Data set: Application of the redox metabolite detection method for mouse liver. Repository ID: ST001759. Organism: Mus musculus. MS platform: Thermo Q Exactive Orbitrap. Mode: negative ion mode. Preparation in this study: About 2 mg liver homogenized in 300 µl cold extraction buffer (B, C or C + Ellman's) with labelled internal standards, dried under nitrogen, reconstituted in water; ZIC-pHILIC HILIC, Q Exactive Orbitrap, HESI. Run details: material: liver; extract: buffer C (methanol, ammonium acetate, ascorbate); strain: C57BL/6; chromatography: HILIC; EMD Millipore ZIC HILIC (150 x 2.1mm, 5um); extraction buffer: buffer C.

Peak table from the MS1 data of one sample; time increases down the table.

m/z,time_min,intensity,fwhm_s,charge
341.869,19.10,2.4e4,4,-
328.879,19.15,1.1e5,51,-
96.977,19.15,5.8e4,62,-
382.866,19.15,3.5e4,15,-
355.879,19.15,3.1e4,12,-
308.883,19.15,2.0e4,8,-
316.894,19.17,4.6e4,59,-
262.907,19.18,1.2e5,95,-
234.945,19.18,5.8e4,30,-
266.929,19.20,7.8e4,56,-
300.917,19.20,3.6e4,24,-
500.815,19.25,5.2e4,15,-
291.895,19.25,9.0e4,26,-
394.851,19.25,8.2e4,24,-
306.922,19.25,6.7e4,47,-
154.087,19.25,2.5e4,48,-
97.030,19.25,2.1e4,39,-
352.894,19.27,2.6e4,21,-
388.864,19.27,2.3e4,6,-
406.881,19.27,2.2e4,24,-
200.958,19.28,6.1e4,77,-
168.013,19.28,2.9e4,14,-
258.909,19.28,2.3e4,6,-
452.837,19.28,2.2e4,5,-
140.035,19.28,2.2e4,30,-
344.878,19.30,1.1e5,21,-
303.903,19.30,2.9e4,13,-
346.914,19.30,2.3e4,27,-
277.145,19.30,2.2e4,21,-
361.865,19.30,2.1e4,3,-
558.802,19.30,2.1e4,8,-
116.960,19.33,7.6e4,6,-
434.843,19.33,7.4e4,24,-
310.878,19.33,5.5e4,35,-
195.051,19.33,5.4e4,6,-
364.991,19.33,4.3e4,4,-
86.000,19.33,4.0e4,42,-
522.806,19.33,3.2e4,6,-
355.872,19.33,3.0e4,5,-
338.885,19.33,3.0e4,8,-
130.087,19.33,2.9e4,35,-
179.056,19.33,2.5e4,8,-
169.098,19.33,2.5e4,24,-
368.872,19.33,2.4e4,17,-
418.866,19.33,2.1e4,15,-
333.899,19.36,2.6e4,8,-
350.892,19.36,2.4e4,12,-
370.889,19.36,2.2e4,15,-
488.828,19.36,2.1e4,11,-
444.849,19.36,2.1e4,6,-
364.874,19.38,9.9e4,43,-
397.860,19.38,8.0e4,32,-
311.891,19.38,7.7e4,23,-
389.871,19.38,2.4e4,8,-
462.849,19.38,2.3e4,9,-
601.800,19.38,2.2e4,27,-
576.803,19.41,5.7e4,29,-
478.858,19.41,5.6e4,41,-
412.886,19.41,4.2e4,17,-
518.850,19.41,3.9e4,7,-
409.867,19.41,3.6e4,10,-
240.950,19.41,3.3e4,48,-
606.779,19.41,3.0e4,18,-
584.823,19.41,2.2e4,34,-
594.794,19.41,2.2e4,6,-
503.823,19.43,4.9e4,26,-
372.894,19.43,6.4e4,45,-
183.103,19.43,2.8e4,103,-
166.023,19.43,2.3e4,15,-
746.748,19.43,2.1e4,9,-
199.098,19.43,2.1e4,6,-
115.004,19.46,1.5e5,6,-
145.014,19.46,1.1e5,6,-
124.007,19.46,1.0e5,5,-
244.906,19.46,6.0e4,3,-
350.870,19.46,5.5e4,3,-
609.791,19.46,5.1e4,33,-
416.842,19.46,4.4e4,26,-
355.873,19.46,3.6e4,3,-
239.140,19.46,3.4e4,6,-
286.920,19.46,2.2e4,5,-
438.865,19.48,3.1e4,9,-
93.019,19.48,2.7e4,8,-
277.925,19.48,2.5e4,27,-
524.830,19.48,2.4e4,5,-
444.848,19.48,2.2e4,6,-
682.771,19.51,4.5e4,32,1
220.147,19.51,3.9e4,15,-
224.083,19.51,3.4e4,7,-
145.123,19.51,2.7e4,23,-
614.803,19.51,2.4e4,12,-
767.418,19.51,2.3e4,12,-
423.871,19.51,2.3e4,15,-
223.134,19.51,2.0e4,18,-
441.864,19.53,3.5e4,37,-
403.875,19.53,3.2e4,8,-
384.876,19.53,3.1e4,9,-
598.810,19.53,3.0e4,9,-
492.845,19.53,2.8e4,9,-
924.679,19.53,2.7e4,15,-
